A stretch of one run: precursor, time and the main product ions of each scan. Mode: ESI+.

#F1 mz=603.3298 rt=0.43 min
[81.031, 23]
[125.058, 47]
[183.101, 9]
[201.055, 6]
[213.055, 9]
[214.057, 6]
[229.084, 5]
[243.170, 57]
[251.002, 5]
[261.188, 13]
[266.064, 5]
[272.070, 7]
[273.080, 5]
[274.059, 4]
[280.126, 5]
[281.074, 18]
[303.055, 5]
[323.099, 5]
[327.162, 10]
[329.162, 5]
[343.228, 6]
[345.243, 100]
[346.246, 38]
[349.142, 39]
[361.249, 5]
[371.104, 4]
[386.109, 9]
[491.163, 6]

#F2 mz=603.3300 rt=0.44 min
[81.031, 29]
[125.058, 43]
[162.997, 3]
[183.100, 6]
[203.183, 4]
[204.181, 6]
[213.053, 8]
[243.171, 43]
[244.179, 7]
[248.024, 3]
[261.185, 5]
[267.095, 5]
[271.099, 3]
[281.080, 8]
[281.155, 3]
[290.084, 5]
[327.153, 17]
[345.240, 100]
[346.244, 20]
[347.249, 5]
[349.142, 26]
[350.148, 4]
[375.168, 4]
[376.131, 4]
[386.107, 8]
[387.136, 5]
[395.116, 5]
[491.147, 11]

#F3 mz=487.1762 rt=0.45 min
[189.055, 6]
[201.055, 2]
[202.026, 2]
[205.048, 4]
[213.054, 4]
[217.051, 5]
[227.070, 5]
[229.049, 11]
[229.086, 33]
[230.090, 4]
[243.102, 19]
[244.106, 4]
[245.118, 10]
[259.097, 100]
[260.100, 16]

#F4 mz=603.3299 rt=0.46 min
[81.031, 31]
[121.100, 4]
[125.057, 19]
[163.147, 6]
[183.104, 10]
[213.052, 9]
[229.087, 8]
[243.174, 60]
[244.175, 18]
[259.087, 5]
[272.073, 6]
[281.070, 11]
[285.111, 5]
[299.084, 5]
[316.982, 6]
[327.163, 11]
[331.041, 4]
[345.088, 4]
[345.167, 6]
[345.241, 100]
[346.244, 35]
[349.144, 29]
[350.149, 6]
[361.241, 5]
[371.103, 4]
[379.102, 6]
[492.144, 5]
[492.408, 4]

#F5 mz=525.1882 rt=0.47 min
[81.071, 3]
[105.068, 3]
[163.153, 4]
[175.044, 5]
[207.008, 3]
[215.036, 3]
[229.083, 4]
[243.067, 5]
[243.103, 5]
[265.085, 100]
[266.093, 9]
[267.098, 29]
[281.081, 49]
[282.083, 14]
[285.117, 7]
[286.943, 3]
[297.069, 5]
[297.152, 4]
[299.090, 14]
[300.097, 5]
[345.249, 3]
[358.657, 3]
[369.101, 8]
[371.092, 3]
[405.121, 9]
[411.160, 5]
[419.122, 3]
[497.009, 3]

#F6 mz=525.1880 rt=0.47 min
[164.150, 3]
[203.178, 3]
[221.203, 3]
[229.089, 4]
[231.099, 3]
[245.117, 3]
[251.092, 3]
[265.084, 100]
[265.900, 2]
[266.088, 14]
[267.036, 3]
[267.099, 27]
[268.105, 7]
[277.067, 2]
[281.078, 54]
[282.081, 7]
[285.107, 6]
[297.147, 4]
[299.089, 19]
[313.041, 3]
[354.024, 3]
[358.660, 3]
[371.103, 5]
[387.113, 3]
[405.119, 5]
[411.128, 4]
[419.985, 3]
[420.652, 2]

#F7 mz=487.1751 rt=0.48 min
[159.042, 2]
[189.055, 7]
[201.053, 3]
[202.024, 2]
[205.052, 3]
[214.064, 2]
[217.049, 3]
[227.070, 5]
[229.050, 8]
[229.086, 26]
[230.090, 4]
[243.103, 19]
[244.070, 3]
[244.107, 3]
[245.117, 10]
[259.097, 100]
[260.100, 16]

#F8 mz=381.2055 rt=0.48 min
[124.064, 7]
[152.036, 7]
[153.074, 12]
[155.030, 9]
[159.078, 8]
[161.057, 7]
[203.032, 11]
[229.050, 7]
[229.085, 18]
[230.086, 12]
[241.086, 12]
[243.105, 8]
[257.079, 23]
[259.106, 10]
[266.075, 7]
[267.071, 7]
[271.098, 15]
[275.004, 7]
[276.082, 8]
[282.014, 7]
[285.041, 9]
[289.039, 7]
[294.999, 8]
[313.143, 100]
[362.101, 22]
[371.107, 45]
[379.068, 10]
[381.207, 11]

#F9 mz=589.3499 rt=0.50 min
[81.033, 25]
[125.058, 25]
[126.062, 5]
[152.063, 3]
[185.057, 3]
[201.049, 4]
[223.057, 4]
[229.087, 10]
[241.048, 4]
[243.172, 40]
[244.177, 4]
[257.061, 3]
[261.178, 4]
[265.086, 29]
[266.085, 8]
[279.055, 4]
[313.037, 3]
[327.156, 7]
[328.157, 8]
[345.238, 100]
[346.250, 12]
[347.023, 4]
[349.056, 4]
[349.109, 5]
[349.144, 23]
[350.138, 5]
[371.104, 7]
[476.134, 5]

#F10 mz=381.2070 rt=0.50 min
[175.036, 5]
[187.037, 6]
[196.995, 5]
[203.027, 5]
[203.186, 6]
[204.039, 7]
[211.073, 5]
[229.086, 6]
[248.051, 9]
[249.050, 5]
[251.068, 18]
[255.024, 4]
[257.076, 12]
[259.093, 8]
[266.067, 9]
[272.099, 7]
[273.105, 6]
[275.074, 4]
[311.168, 5]
[313.143, 100]
[314.141, 6]
[317.036, 6]
[321.063, 5]
[363.091, 6]
[371.070, 9]
[371.105, 39]
[379.074, 5]
[379.111, 6]

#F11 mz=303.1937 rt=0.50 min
[81.030, 32]
[113.058, 10]
[119.083, 11]
[131.048, 11]
[133.108, 10]
[159.044, 12]
[163.077, 19]
[181.063, 11]
[189.057, 22]
[203.179, 12]
[213.054, 11]
[215.067, 10]
[224.096, 10]
[228.092, 12]
[229.052, 12]
[229.088, 34]
[241.138, 16]
[243.107, 16]
[243.166, 11]
[245.113, 12]
[252.308, 11]
[259.100, 30]
[272.074, 26]
[281.071, 29]
[290.082, 100]
[291.098, 12]
[301.038, 10]
[301.209, 11]

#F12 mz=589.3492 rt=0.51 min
[81.030, 21]
[119.085, 5]
[125.059, 24]
[143.062, 8]
[163.147, 5]
[203.177, 5]
[229.084, 6]
[243.102, 5]
[243.172, 51]
[244.173, 9]
[259.096, 7]
[265.081, 19]
[281.071, 7]
[285.026, 5]
[327.154, 12]
[328.166, 15]
[331.228, 10]
[345.240, 100]
[346.243, 23]
[349.060, 7]
[349.141, 25]
[350.141, 5]
[359.226, 5]
[361.231, 5]
[365.113, 6]
[371.101, 19]
[476.133, 10]
[477.151, 5]

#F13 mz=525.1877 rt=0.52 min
[88.093, 4]
[163.152, 6]
[181.050, 4]
[183.081, 6]
[187.038, 4]
[229.084, 5]
[231.096, 7]
[264.085, 6]
[265.084, 100]
[266.088, 14]
[267.099, 47]
[268.107, 8]
[281.081, 58]
[281.133, 5]
[282.082, 14]
[283.091, 4]
[297.121, 6]
[299.090, 21]
[299.166, 5]
[301.092, 4]
[303.001, 4]
[303.048, 4]
[313.199, 4]
[358.157, 4]
[369.096, 4]
[371.101, 18]
[378.117, 5]
[412.135, 6]

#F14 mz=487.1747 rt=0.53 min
[189.054, 4]
[205.050, 5]
[217.049, 3]
[227.071, 2]
[229.051, 6]
[229.086, 28]
[230.090, 4]
[243.102, 20]
[244.104, 4]
[245.118, 9]
[259.097, 100]
[260.100, 19]
[261.101, 2]

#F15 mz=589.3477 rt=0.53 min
[81.031, 21]
[125.059, 8]
[126.061, 7]
[165.069, 4]
[183.088, 6]
[203.179, 4]
[243.172, 47]
[244.176, 7]
[259.100, 5]
[261.189, 8]
[265.086, 21]
[266.075, 6]
[267.101, 6]
[272.105, 5]
[274.988, 5]
[275.071, 7]
[303.054, 6]
[327.166, 6]
[328.172, 4]
[331.219, 6]
[345.241, 100]
[346.242, 19]
[349.059, 6]
[349.143, 23]
[350.147, 8]
[371.096, 8]
[476.129, 6]
[541.116, 8]

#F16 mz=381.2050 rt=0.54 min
[135.079, 10]
[145.062, 10]
[161.096, 10]
[175.036, 13]
[186.894, 9]
[201.054, 16]
[203.029, 10]
[211.073, 14]
[213.063, 10]
[227.071, 14]
[229.085, 21]
[230.054, 14]
[243.100, 19]
[251.066, 14]
[255.102, 12]
[257.083, 67]
[266.072, 12]
[267.078, 9]
[268.921, 9]
[271.097, 25]
[276.073, 10]
[313.144, 100]
[314.145, 15]
[362.094, 22]
[371.105, 92]
[372.111, 15]
[379.085, 11]
[379.127, 9]

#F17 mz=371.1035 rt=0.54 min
[116.074, 21]
[129.059, 12]
[142.936, 13]
[160.051, 25]
[160.968, 12]
[163.152, 16]
[183.079, 22]
[211.075, 30]
[213.056, 29]
[220.966, 14]
[228.081, 21]
[229.086, 17]
[249.997, 12]
[257.073, 12]
[260.947, 26]
[264.071, 18]
[269.053, 13]
[273.078, 20]
[282.081, 22]
[319.063, 12]
[321.068, 12]
[327.155, 26]
[329.031, 23]
[330.103, 12]
[334.012, 13]
[347.021, 100]
[369.109, 25]
[371.101, 27]

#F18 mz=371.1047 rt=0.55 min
[163.036, 14]
[175.039, 20]
[210.066, 11]
[211.069, 14]
[213.057, 14]
[229.085, 50]
[230.086, 14]
[233.020, 11]
[261.018, 11]
[264.979, 13]
[271.102, 14]
[273.077, 31]
[275.006, 11]
[275.069, 21]
[276.117, 12]
[284.986, 12]
[285.042, 17]
[303.053, 11]
[304.029, 17]
[327.158, 22]
[329.011, 22]
[330.104, 15]
[330.382, 11]
[337.119, 14]
[347.021, 100]
[362.103, 13]
[369.109, 11]
[371.102, 28]

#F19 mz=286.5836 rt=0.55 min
[152.030, 8]
[158.996, 6]
[159.046, 6]
[172.056, 8]
[175.045, 6]
[175.116, 6]
[184.051, 6]
[187.129, 6]
[199.013, 11]
[202.056, 11]
[213.056, 17]
[214.062, 7]
[227.066, 6]
[229.086, 100]
[235.060, 8]
[240.029, 7]
[248.053, 7]
[253.062, 6]
[254.001, 6]
[265.079, 8]
[266.073, 30]
[267.771, 7]
[274.056, 16]
[275.072, 40]
[281.024, 6]
[282.073, 7]
[284.088, 6]
[285.038, 6]

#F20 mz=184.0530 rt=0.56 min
[97.969, 29]
[100.943, 15]
[113.962, 40]
[115.984, 9]
[118.943, 5]
[123.048, 10]
[128.063, 5]
[129.070, 8]
[131.974, 29]
[132.048, 7]
[141.959, 100]
[143.992, 5]
[152.030, 7]
[153.955, 7]
[154.024, 6]
[155.084, 12]
[156.089, 6]
[158.974, 5]
[159.969, 70]
[160.970, 12]
[161.035, 23]
[164.948, 6]
[165.096, 5]
[170.041, 9]
[170.070, 4]
[177.984, 11]
[179.048, 5]
[182.052, 27]

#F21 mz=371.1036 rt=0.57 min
[81.070, 19]
[169.065, 21]
[211.074, 22]
[213.057, 48]
[216.954, 20]
[228.082, 33]
[229.090, 32]
[247.945, 18]
[248.057, 54]
[255.063, 28]
[257.067, 36]
[259.098, 23]
[264.078, 39]
[266.066, 28]
[268.084, 21]
[271.097, 22]
[285.039, 37]
[286.080, 18]
[297.039, 19]
[301.071, 21]
[303.026, 39]
[304.040, 22]
[327.160, 24]
[345.066, 28]
[347.019, 100]
[348.041, 25]
[349.049, 21]
[371.102, 20]

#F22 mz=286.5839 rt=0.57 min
[95.084, 6]
[105.074, 6]
[128.061, 6]
[131.049, 6]
[161.032, 6]
[165.069, 7]
[170.041, 7]
[175.034, 18]
[175.112, 6]
[187.036, 10]
[189.055, 11]
[198.033, 6]
[209.955, 6]
[211.071, 10]
[213.055, 14]
[228.077, 8]
[229.085, 100]
[230.090, 12]
[241.051, 7]
[265.071, 12]
[266.072, 42]
[267.034, 6]
[271.020, 7]
[274.063, 10]
[275.078, 57]
[283.093, 15]
[284.081, 6]
[285.048, 7]

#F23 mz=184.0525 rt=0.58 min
[88.931, 3]
[97.968, 40]
[107.948, 5]
[113.962, 20]
[114.952, 4]
[118.941, 3]
[123.042, 8]
[123.088, 4]
[129.964, 3]
[131.974, 23]
[141.958, 61]
[142.960, 4]
[143.958, 3]
[143.995, 4]
[155.071, 5]
[155.128, 3]
[157.136, 4]
[158.068, 4]
[159.970, 100]
[161.035, 16]
[161.972, 7]
[163.037, 6]
[170.041, 17]
[177.982, 9]
[179.050, 11]
[181.901, 4]
[182.052, 23]

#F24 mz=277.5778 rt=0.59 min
[79.055, 13]
[81.067, 9]
[115.057, 11]
[137.131, 9]
[152.062, 14]
[165.060, 13]
[177.050, 12]
[203.002, 10]
[207.035, 12]
[211.042, 10]
[213.054, 42]
[214.081, 12]
[224.897, 12]
[229.085, 30]
[241.059, 11]
[248.064, 17]
[251.086, 10]
[253.917, 9]
[255.021, 10]
[256.079, 9]
[257.065, 14]
[258.051, 10]
[259.092, 22]
[260.107, 22]
[266.069, 63]
[267.031, 10]
[274.084, 24]
[275.074, 100]

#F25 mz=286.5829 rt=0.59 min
[109.085, 6]
[128.087, 6]
[143.961, 7]
[155.086, 7]
[157.102, 7]
[159.043, 9]
[171.984, 6]
[185.063, 15]
[186.065, 10]
[199.006, 6]
[214.065, 8]
[229.085, 99]
[230.091, 13]
[241.000, 8]
[251.129, 6]
[252.063, 7]
[257.066, 7]
[265.051, 10]
[265.071, 7]
[266.024, 10]
[266.072, 100]
[269.078, 9]
[270.264, 7]
[274.262, 7]
[275.075, 100]
[276.092, 8]
[283.093, 16]
[285.051, 7]

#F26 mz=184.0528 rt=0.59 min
[89.939, 11]
[90.947, 16]
[93.065, 5]
[97.969, 43]
[112.957, 5]
[113.964, 25]
[115.965, 7]
[126.046, 6]
[131.973, 22]
[133.111, 6]
[135.078, 5]
[140.027, 7]
[141.929, 8]
[141.958, 42]
[143.025, 5]
[148.032, 7]
[152.031, 21]
[155.083, 9]
[159.969, 100]
[160.979, 9]
[161.036, 12]
[165.059, 6]
[170.039, 20]
[173.985, 6]
[174.858, 5]
[177.981, 6]
[179.045, 14]
[179.985, 12]

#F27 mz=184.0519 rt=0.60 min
[82.940, 8]
[90.948, 19]
[95.051, 8]
[97.968, 54]
[113.962, 60]
[123.046, 21]
[124.033, 8]
[128.948, 12]
[131.855, 10]
[131.974, 14]
[132.966, 9]
[137.961, 8]
[141.960, 42]
[143.024, 17]
[146.929, 8]
[152.032, 10]
[159.969, 100]
[160.019, 9]
[160.970, 21]
[161.035, 12]
[169.995, 8]
[170.042, 35]
[170.116, 11]
[172.036, 9]
[177.981, 13]
[178.053, 12]
[179.048, 24]
[184.051, 8]

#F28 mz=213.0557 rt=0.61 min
[84.960, 18]
[97.062, 14]
[125.987, 30]
[128.058, 11]
[143.028, 13]
[143.994, 10]
[147.041, 8]
[147.968, 11]
[157.055, 8]
[158.064, 6]
[162.004, 16]
[169.067, 14]
[170.043, 15]
[171.045, 14]
[177.136, 10]
[178.050, 12]
[185.058, 18]
[190.065, 15]
[191.041, 12]
[192.051, 10]
[195.120, 12]
[201.010, 7]
[213.055, 100]

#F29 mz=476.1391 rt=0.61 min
[189.054, 2]
[211.076, 2]
[229.086, 100]
[230.089, 15]
[245.118, 12]
[246.121, 3]
[251.068, 96]
[252.072, 9]
[269.079, 18]
[270.085, 2]
[371.106, 2]

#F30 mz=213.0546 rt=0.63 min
[84.958, 16]
[107.049, 9]
[125.984, 13]
[128.064, 7]
[143.087, 7]
[143.998, 13]
[157.062, 3]
[158.073, 5]
[161.096, 11]
[169.067, 17]
[171.049, 9]
[172.966, 7]
[180.042, 9]
[184.051, 6]
[185.064, 20]
[199.042, 9]
[201.089, 6]
[213.056, 100]

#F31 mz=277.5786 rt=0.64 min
[95.087, 11]
[97.100, 9]
[115.077, 8]
[124.997, 9]
[142.066, 10]
[150.031, 11]
[155.084, 9]
[186.061, 11]
[192.035, 10]
[203.017, 9]
[208.994, 8]
[213.057, 26]
[218.120, 9]
[219.208, 8]
[229.087, 13]
[239.047, 10]
[240.060, 9]
[247.049, 9]
[248.074, 18]
[256.038, 11]
[257.063, 36]
[259.102, 30]
[260.103, 16]
[265.071, 10]
[266.067, 46]
[269.073, 9]
[274.085, 23]
[275.073, 100]

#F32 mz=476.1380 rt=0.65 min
[175.041, 2]
[229.086, 93]
[230.088, 12]
[245.117, 13]
[246.118, 2]
[251.068, 100]
[252.072, 8]
[269.079, 19]
[270.083, 3]

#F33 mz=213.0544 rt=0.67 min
[84.957, 11]
[109.027, 7]
[115.052, 10]
[115.076, 7]
[116.984, 10]
[129.934, 6]
[132.908, 11]
[144.058, 7]
[157.053, 8]
[159.041, 10]
[161.161, 15]
[167.944, 8]
[169.069, 8]
[170.985, 11]
[183.081, 5]
[185.029, 11]
[185.058, 48]
[187.063, 19]
[190.039, 25]
[191.051, 12]
[194.938, 5]
[194.987, 8]
[197.131, 13]
[198.064, 11]
[199.040, 17]
[200.053, 16]
[209.062, 9]
[213.058, 100]

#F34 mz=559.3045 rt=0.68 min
[81.031, 26]
[84.959, 11]
[90.978, 15]
[111.041, 37]
[163.153, 18]
[169.084, 14]
[203.039, 12]
[217.089, 17]
[229.085, 20]
[237.108, 17]
[243.167, 16]
[250.285, 13]
[251.066, 25]
[259.089, 34]
[265.082, 22]
[271.094, 15]
[297.112, 25]
[317.201, 12]
[321.023, 13]
[327.158, 49]
[328.161, 100]
[329.168, 17]
[331.222, 78]
[333.031, 13]
[333.209, 15]
[347.029, 15]
[350.135, 13]
[365.091, 16]

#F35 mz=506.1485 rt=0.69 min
[201.055, 3]
[202.027, 2]
[205.050, 3]
[214.058, 2]
[217.049, 2]
[229.051, 6]
[229.087, 37]
[230.053, 2]
[230.090, 3]
[245.119, 6]
[251.067, 35]
[252.073, 5]
[259.096, 100]
[260.100, 15]
[261.105, 4]
[265.082, 8]
[266.081, 2]
[267.101, 2]
[269.077, 8]
[281.080, 73]
[282.083, 8]
[299.090, 15]

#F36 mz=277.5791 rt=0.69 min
[124.037, 7]
[135.116, 10]
[143.026, 10]
[152.019, 9]
[175.035, 7]
[175.079, 9]
[183.144, 13]
[188.073, 10]
[189.055, 14]
[191.033, 9]
[193.133, 12]
[204.043, 7]
[213.058, 15]
[214.056, 9]
[219.169, 10]
[229.041, 8]
[229.082, 23]
[244.074, 8]
[246.124, 13]
[254.923, 8]
[259.104, 19]
[259.976, 8]
[265.043, 22]
[265.083, 8]
[265.207, 9]
[266.068, 49]
[273.042, 8]
[275.077, 100]

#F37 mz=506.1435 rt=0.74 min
[173.060, 2]
[189.054, 2]
[201.050, 2]
[217.050, 2]
[227.073, 5]
[229.050, 5]
[229.086, 37]
[230.090, 4]
[243.101, 2]
[244.070, 3]
[245.115, 4]
[251.069, 40]
[252.072, 6]
[259.054, 3]
[259.097, 100]
[260.100, 19]
[265.083, 16]
[266.084, 2]
[269.077, 6]
[281.078, 83]
[282.083, 13]
[299.088, 22]
[300.091, 3]

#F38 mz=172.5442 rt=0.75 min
[79.946, 11]
[83.923, 5]
[83.974, 11]
[84.960, 100]
[100.967, 7]
[104.012, 13]
[105.066, 10]
[108.958, 11]
[112.085, 10]
[120.982, 15]
[125.966, 17]
[125.989, 21]
[126.988, 12]
[128.952, 12]
[132.003, 15]
[133.003, 4]
[143.994, 12]
[147.042, 32]
[148.022, 11]
[152.030, 14]
[154.120, 11]
[155.109, 10]
[157.088, 12]
[159.043, 12]
[161.035, 16]
[163.197, 6]
[168.057, 14]
[170.041, 55]

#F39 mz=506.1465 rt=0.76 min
[189.052, 3]
[214.059, 3]
[217.047, 3]
[227.072, 3]
[229.050, 6]
[229.087, 36]
[230.091, 6]
[243.101, 2]
[244.071, 4]
[244.107, 2]
[245.120, 5]
[251.069, 40]
[252.070, 5]
[259.097, 100]
[260.102, 17]
[261.101, 4]
[265.082, 11]
[269.078, 7]
[281.079, 72]
[282.083, 10]
[299.093, 19]

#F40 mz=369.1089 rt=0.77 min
[132.060, 20]
[133.102, 17]
[142.084, 17]
[147.960, 19]
[165.068, 16]
[182.070, 17]
[183.083, 20]
[188.997, 28]
[203.172, 20]
[229.089, 55]
[244.989, 42]
[265.989, 18]
[266.068, 15]
[267.245, 14]
[271.101, 28]
[271.973, 20]
[273.083, 24]
[275.080, 35]
[281.002, 14]
[281.020, 15]
[285.036, 53]
[286.075, 14]
[345.037, 18]
[345.072, 20]
[347.024, 100]
[349.063, 23]
[354.021, 17]
[367.190, 15]

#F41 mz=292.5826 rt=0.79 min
[251.069, 100]
[252.071, 12]
[269.079, 19]
[270.079, 2]

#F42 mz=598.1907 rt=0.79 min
[81.031, 17]
[125.052, 16]
[161.134, 16]
[203.182, 14]
[213.054, 23]
[226.073, 14]
[228.082, 18]
[229.085, 28]
[243.172, 31]
[245.125, 13]
[259.102, 17]
[260.100, 13]
[274.077, 13]
[276.980, 12]
[285.113, 15]
[327.025, 13]
[327.164, 32]
[345.244, 100]
[370.098, 31]
[373.137, 15]
[374.006, 16]
[379.123, 34]
[380.083, 15]
[382.668, 12]
[387.114, 13]
[401.132, 14]
[476.136, 19]
[484.152, 14]

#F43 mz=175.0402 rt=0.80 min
[78.982, 9]
[88.949, 8]
[91.052, 7]
[119.044, 6]
[130.963, 10]
[134.038, 6]
[147.045, 10]
[151.035, 8]
[156.970, 3]
[160.974, 8]
[161.036, 14]
[162.054, 11]
[167.021, 9]
[172.055, 12]
[172.949, 6]
[173.048, 14]
[175.040, 100]

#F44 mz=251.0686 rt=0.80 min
[131.086, 2]
[153.095, 2]
[156.976, 1]
[162.976, 1]
[181.918, 1]
[184.037, 1]
[194.046, 1]
[195.067, 1]
[224.096, 1]
[229.084, 2]
[237.005, 2]
[246.062, 1]
[251.068, 100]

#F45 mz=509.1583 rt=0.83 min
[229.085, 3]
[251.070, 53]
[252.072, 10]
[265.083, 19]
[267.103, 5]
[269.081, 10]
[281.079, 100]
[282.085, 17]
[283.090, 4]
[299.090, 18]
[300.097, 3]

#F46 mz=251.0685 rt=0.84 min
[107.045, 1]
[120.043, 1]
[149.067, 2]
[151.044, 1]
[160.047, 1]
[164.990, 1]
[192.932, 1]
[195.063, 4]
[206.918, 1]
[212.941, 1]
[229.089, 1]
[246.933, 1]
[251.068, 100]

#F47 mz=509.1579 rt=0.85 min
[251.069, 47]
[252.074, 6]
[265.086, 12]
[267.101, 6]
[269.077, 11]
[281.079, 100]
[282.083, 18]
[299.090, 18]
[300.094, 3]

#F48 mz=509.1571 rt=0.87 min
[229.086, 2]
[251.069, 41]
[252.071, 7]
[265.085, 15]
[267.100, 4]
[269.079, 8]
[281.079, 100]
[282.083, 19]
[285.110, 3]
[299.089, 19]
[300.094, 3]

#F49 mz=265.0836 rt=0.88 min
[137.129, 3]
[151.114, 4]
[156.986, 4]
[160.034, 5]
[175.046, 4]
[183.053, 6]
[187.150, 6]
[195.053, 8]
[200.057, 9]
[200.972, 5]
[202.988, 6]
[205.134, 7]
[205.195, 4]
[212.058, 8]
[213.055, 10]
[213.975, 4]
[218.074, 12]
[230.077, 4]
[236.025, 4]
[239.021, 3]
[241.086, 10]
[245.011, 4]
[247.211, 5]
[257.072, 7]
[265.086, 100]

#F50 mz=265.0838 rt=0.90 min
[107.084, 14]
[131.049, 19]
[144.010, 20]
[155.083, 12]
[159.035, 12]
[163.066, 14]
[177.045, 14]
[177.157, 19]
[184.995, 10]
[187.111, 13]
[189.832, 14]
[196.097, 18]
[202.009, 13]
[218.070, 36]
[219.075, 15]
[220.829, 19]
[223.061, 14]
[225.899, 14]
[229.081, 11]
[233.008, 12]
[234.189, 12]
[245.114, 10]
[246.102, 12]
[253.118, 19]
[257.015, 15]
[261.083, 19]
[263.073, 14]
[265.088, 100]

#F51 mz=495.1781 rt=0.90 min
[175.037, 3]
[251.027, 2]
[251.068, 45]
[252.071, 10]
[265.085, 100]
[266.087, 20]
[267.100, 50]
[268.104, 11]
[269.081, 16]
[270.081, 2]
[285.110, 11]
[286.114, 3]
[384.108, 2]

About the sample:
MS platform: maXis 4G
Study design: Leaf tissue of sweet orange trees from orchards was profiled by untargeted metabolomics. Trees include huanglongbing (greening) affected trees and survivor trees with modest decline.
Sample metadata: run type: blank; method: maXis 4G LC-MS
Dataset: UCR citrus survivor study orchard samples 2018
